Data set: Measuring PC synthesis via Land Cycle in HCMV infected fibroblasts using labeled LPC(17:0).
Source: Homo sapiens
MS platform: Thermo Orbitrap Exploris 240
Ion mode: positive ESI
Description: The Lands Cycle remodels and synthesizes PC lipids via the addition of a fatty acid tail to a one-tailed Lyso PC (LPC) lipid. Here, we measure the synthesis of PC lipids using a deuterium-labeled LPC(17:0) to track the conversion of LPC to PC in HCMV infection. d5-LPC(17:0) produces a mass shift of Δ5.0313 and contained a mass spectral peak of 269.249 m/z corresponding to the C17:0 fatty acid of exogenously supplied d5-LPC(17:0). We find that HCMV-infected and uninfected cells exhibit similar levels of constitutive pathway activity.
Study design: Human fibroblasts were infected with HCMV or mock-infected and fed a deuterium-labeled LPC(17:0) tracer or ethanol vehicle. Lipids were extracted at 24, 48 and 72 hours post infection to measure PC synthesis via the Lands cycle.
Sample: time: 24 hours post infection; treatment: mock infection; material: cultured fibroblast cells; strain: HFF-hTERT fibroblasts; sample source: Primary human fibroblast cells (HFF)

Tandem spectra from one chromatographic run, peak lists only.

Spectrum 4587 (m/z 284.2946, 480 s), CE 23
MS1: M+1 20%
very strong, over 50% at m/z 284.2946.

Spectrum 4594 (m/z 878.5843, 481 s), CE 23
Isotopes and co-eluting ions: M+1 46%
weak, up to 4% at m/z 146.9818.
medium, 4 to 15% at m/z 811.6002, 627.5313.
strong, 15 to 50% at m/z 751.5242.
very strong, over 50% at m/z 810.5977.

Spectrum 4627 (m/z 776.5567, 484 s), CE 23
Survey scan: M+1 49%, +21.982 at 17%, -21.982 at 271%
weak, up to 4% at m/z 734.5164, 653.5474, 591.5299, 493.2679, 385.2737, 185.0767, 145.9977, 120.9661.
medium, 4 to 15% at m/z 635.5350, 613.5547.
strong, 15 to 50% at m/z 164.0083.
very strong, over 50% at m/z 776.5494, 733.5137, 184.0732.

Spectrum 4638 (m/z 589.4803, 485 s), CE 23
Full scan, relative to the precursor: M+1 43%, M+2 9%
very strong, over 50% at m/z 589.4794.

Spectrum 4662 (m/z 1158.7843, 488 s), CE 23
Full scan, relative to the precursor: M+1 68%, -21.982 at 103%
weak, up to 4% at m/z 996.7326.
very strong, over 50% at m/z 1158.7838.

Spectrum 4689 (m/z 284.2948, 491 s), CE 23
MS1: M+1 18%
very strong, over 50% at m/z 284.2947.

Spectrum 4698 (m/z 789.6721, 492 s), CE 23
weak, up to 4% at m/z 605.5495, 186.0774.
strong, 15 to 50% at m/z 185.0769.
very strong, over 50% at m/z 184.0731.

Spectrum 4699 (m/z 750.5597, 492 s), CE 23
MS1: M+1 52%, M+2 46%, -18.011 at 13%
weak, up to 4% at m/z 551.3273, 185.0769.
medium, 4 to 15% at m/z 626.5840, 607.3904.
strong, 15 to 50% at m/z 663.4534, 184.0733.
very strong, over 50% at m/z 88.1120.

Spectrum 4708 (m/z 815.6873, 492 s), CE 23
weak, up to 4% at m/z 186.0777.
strong, 15 to 50% at m/z 185.0770.
very strong, over 50% at m/z 184.0732.

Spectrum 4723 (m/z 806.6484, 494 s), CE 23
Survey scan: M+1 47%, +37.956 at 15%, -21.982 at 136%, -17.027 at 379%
weak, up to 4% at m/z 719.4592, 417.3374, 184.0732.
very strong, over 50% at m/z 806.6475.

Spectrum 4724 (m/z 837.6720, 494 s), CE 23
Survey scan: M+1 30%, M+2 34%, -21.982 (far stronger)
weak, up to 4% at m/z 779.6071, 654.5492, 652.6016.
medium, 4 to 15% at m/z 653.6044.
strong, 15 to 50% at m/z 777.5960, 654.6069, 184.0731.
very strong, over 50% at m/z 837.6754, 778.5999.

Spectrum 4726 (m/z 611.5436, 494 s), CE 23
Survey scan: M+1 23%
weak, up to 4% at m/z 357.2917, 74.0542.
medium, 4 to 15% at m/z 578.1251, 576.5081, 417.0342, 416.0375, 415.0331, 314.2769, 300.0619, 299.0619, 285.7863, 240.0954, 222.0852, 139.9487, 100.0785.
strong, 15 to 50% at m/z 357.0676, 239.0955, 221.0844.
very strong, over 50% at m/z 356.0702, 355.0697.

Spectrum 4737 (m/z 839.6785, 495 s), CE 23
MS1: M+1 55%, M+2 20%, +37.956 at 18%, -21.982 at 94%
weak, up to 4% at m/z 656.6136, 210.0697, 185.0770.
medium, 4 to 15% at m/z 822.6749, 780.6091.
very strong, over 50% at m/z 821.6712, 184.0733.

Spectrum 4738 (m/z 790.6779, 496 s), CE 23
weak, up to 4% at m/z 747.5300, 606.5528.
medium, 4 to 15% at m/z 186.0776.
strong, 15 to 50% at m/z 605.5497, 185.0769.
very strong, over 50% at m/z 184.0732.

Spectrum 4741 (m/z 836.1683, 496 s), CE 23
medium, 4 to 15% at m/z 653.6035.
strong, 15 to 50% at m/z 777.5963, 652.5995.
very strong, over 50% at m/z 776.5925.

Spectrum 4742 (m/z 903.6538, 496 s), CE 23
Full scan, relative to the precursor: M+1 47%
weak, up to 4% at m/z 903.6567.
medium, 4 to 15% at m/z 836.6702, 777.5953, 652.5996.
very strong, over 50% at m/z 835.6655, 776.5919.

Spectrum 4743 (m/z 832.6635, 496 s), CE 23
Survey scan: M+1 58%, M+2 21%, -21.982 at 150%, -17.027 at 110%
weak, up to 4% at m/z 803.6225, 803.1202, 630.6166, 355.0700, 184.0733.
very strong, over 50% at m/z 832.6618.

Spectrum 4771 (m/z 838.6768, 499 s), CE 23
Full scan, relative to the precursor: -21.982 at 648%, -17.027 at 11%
weak, up to 4% at m/z 835.6661, 655.5573, 654.5494, 631.5613, 185.0768.
medium, 4 to 15% at m/z 654.6075, 653.6063, 207.9981.
strong, 15 to 50% at m/z 821.6693, 820.6734, 778.5995, 655.6153, 653.5490.
very strong, over 50% at m/z 838.6840, 779.6052, 184.0733.

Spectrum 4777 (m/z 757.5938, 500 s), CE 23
medium, 4 to 15% at m/z 704.0671, 698.4831, 475.0050, 394.3716, 393.2980, 392.2932, 390.2768, 370.6841, 341.0195, 340.2938, 339.2903, 311.2580, 295.1042, 225.0432, 167.0557, 149.0451.
strong, 15 to 50% at m/z 616.5738, 415.0363, 391.2827, 365.3052, 365.2648, 364.2613, 359.0287, 355.0705, 281.0508, 239.0955, 221.0842.
very strong, over 50% at m/z 503.1078, 429.0884, 394.3398, 393.3363, 368.3241, 367.3208, 366.3085, 299.0618, 184.0733.

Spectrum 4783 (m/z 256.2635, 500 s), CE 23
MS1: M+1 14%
very strong, over 50% at m/z 256.2632.

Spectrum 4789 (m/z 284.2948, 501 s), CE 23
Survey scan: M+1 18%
very strong, over 50% at m/z 284.2945.

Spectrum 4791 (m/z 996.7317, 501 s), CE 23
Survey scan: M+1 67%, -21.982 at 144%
very strong, over 50% at m/z 996.7318.

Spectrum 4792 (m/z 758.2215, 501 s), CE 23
weak, up to 4% at m/z 393.2970, 365.2647, 341.0180, 295.1035, 225.0423, 167.0556, 149.0452.
medium, 4 to 15% at m/z 617.5859, 415.0366, 393.3369, 392.2921, 368.3242, 367.3201, 365.3052, 364.2625, 359.0286, 355.0697, 281.0514, 239.0952, 221.0842.
strong, 15 to 50% at m/z 503.1074, 429.0887, 394.3397, 366.3085, 299.0617.
very strong, over 50% at m/z 184.0733.

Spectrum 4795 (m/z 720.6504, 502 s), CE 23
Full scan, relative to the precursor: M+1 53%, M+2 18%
weak, up to 4% at m/z 579.5295, 185.0773.
strong, 15 to 50% at m/z 102.1277.
very strong, over 50% at m/z 184.0733.

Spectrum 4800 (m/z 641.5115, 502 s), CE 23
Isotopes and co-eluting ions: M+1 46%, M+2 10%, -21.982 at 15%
very strong, over 50% at m/z 641.5109.

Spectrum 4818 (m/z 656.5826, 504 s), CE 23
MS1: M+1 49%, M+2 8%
strong, 15 to 50% at m/z 408.7663, 100.8902, 88.1119, 85.0487.
very strong, over 50% at m/z 656.5760, 638.6133, 264.2687, 262.2520.

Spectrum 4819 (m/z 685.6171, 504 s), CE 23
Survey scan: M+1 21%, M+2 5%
weak, up to 4% at m/z 491.0537, 483.3741, 411.8140, 359.0540, 349.1081, 343.0158, 301.0602, 296.1035, 222.0841, 89.1154.
medium, 4 to 15% at m/z 490.0558, 361.0258, 342.0185, 341.0176, 313.1157, 300.0617, 299.0616, 295.1036, 240.0957, 226.0431, 225.0429, 223.0642, 221.0846, 149.0449, 91.0573, 73.0467.
strong, 15 to 50% at m/z 360.0291, 359.0283, 357.0677, 356.0705, 355.0701, 239.0948, 88.1121.
very strong, over 50% at m/z 431.0869, 430.0893, 429.0887.

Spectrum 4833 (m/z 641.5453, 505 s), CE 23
very strong, over 50% at m/z 641.5110.

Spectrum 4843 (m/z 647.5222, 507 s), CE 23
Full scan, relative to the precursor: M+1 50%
very strong, over 50% at m/z 647.5215.

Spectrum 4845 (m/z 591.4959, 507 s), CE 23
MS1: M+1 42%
weak, up to 4% at m/z 335.2570.
very strong, over 50% at m/z 591.4990.

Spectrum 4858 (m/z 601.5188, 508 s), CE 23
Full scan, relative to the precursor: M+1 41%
weak, up to 4% at m/z 224.2369.
medium, 4 to 15% at m/z 572.5759, 282.2790, 254.2476, 252.2686.
strong, 15 to 50% at m/z 584.5759, 236.2370.
very strong, over 50% at m/z 264.2684.

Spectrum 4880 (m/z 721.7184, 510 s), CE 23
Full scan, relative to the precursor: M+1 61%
medium, 4 to 15% at m/z 346.7591, 238.0307, 185.0767, 159.0679, 154.0338.
very strong, over 50% at m/z 184.0734.

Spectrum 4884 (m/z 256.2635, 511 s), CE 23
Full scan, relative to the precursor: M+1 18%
very strong, over 50% at m/z 256.2633.

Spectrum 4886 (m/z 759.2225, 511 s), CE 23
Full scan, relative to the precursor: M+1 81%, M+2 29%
weak, up to 4% at m/z 505.1072, 369.1219, 367.3218, 296.1034, 185.0771.
medium, 4 to 15% at m/z 759.2245, 360.0294, 342.0193, 341.0180, 295.1035, 282.0513, 240.0951, 239.0952, 225.0429, 222.0855, 221.0845, 167.0554, 149.0446.
strong, 15 to 50% at m/z 504.1075, 503.1075, 430.0890, 429.0891, 416.0374, 415.0367, 359.0285, 356.0709, 355.0701, 300.0620, 281.0510.
very strong, over 50% at m/z 299.0618, 184.0733.

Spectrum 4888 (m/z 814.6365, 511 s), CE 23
weak, up to 4% at m/z 629.5493.
medium, 4 to 15% at m/z 185.0770.
very strong, over 50% at m/z 184.0732.

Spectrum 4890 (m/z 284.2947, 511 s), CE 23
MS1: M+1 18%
very strong, over 50% at m/z 284.2945.

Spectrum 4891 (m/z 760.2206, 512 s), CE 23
weak, up to 4% at m/z 504.1084, 503.1072, 430.0890, 429.0883, 417.0341, 415.0362, 361.0254, 360.0284, 359.0280, 357.0674, 356.0707, 355.0698, 239.0951, 221.0845.
medium, 4 to 15% at m/z 505.1049, 431.0864, 301.0587, 300.0618, 299.0616, 281.0510.
very strong, over 50% at m/z 184.0731.

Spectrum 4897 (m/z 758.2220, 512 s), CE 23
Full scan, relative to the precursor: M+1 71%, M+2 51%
weak, up to 4% at m/z 563.0719, 552.5057, 484.3703, 483.3680, 369.1223, 367.3206, 313.1130, 227.1277.
medium, 4 to 15% at m/z 758.2223, 475.0038, 341.0176, 295.1032, 225.0426, 167.0554, 149.0448.
strong, 15 to 50% at m/z 415.0365, 359.0284, 355.0698, 281.0508, 239.0949, 221.0843, 184.0733.
very strong, over 50% at m/z 503.1072, 429.0885, 299.0616.

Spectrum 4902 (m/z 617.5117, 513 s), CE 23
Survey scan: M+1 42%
very strong, over 50% at m/z 617.5106.

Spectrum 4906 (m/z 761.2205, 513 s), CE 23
weak, up to 4% at m/z 300.0617, 299.0621.
medium, 4 to 15% at m/z 185.0768.
very strong, over 50% at m/z 184.0732.
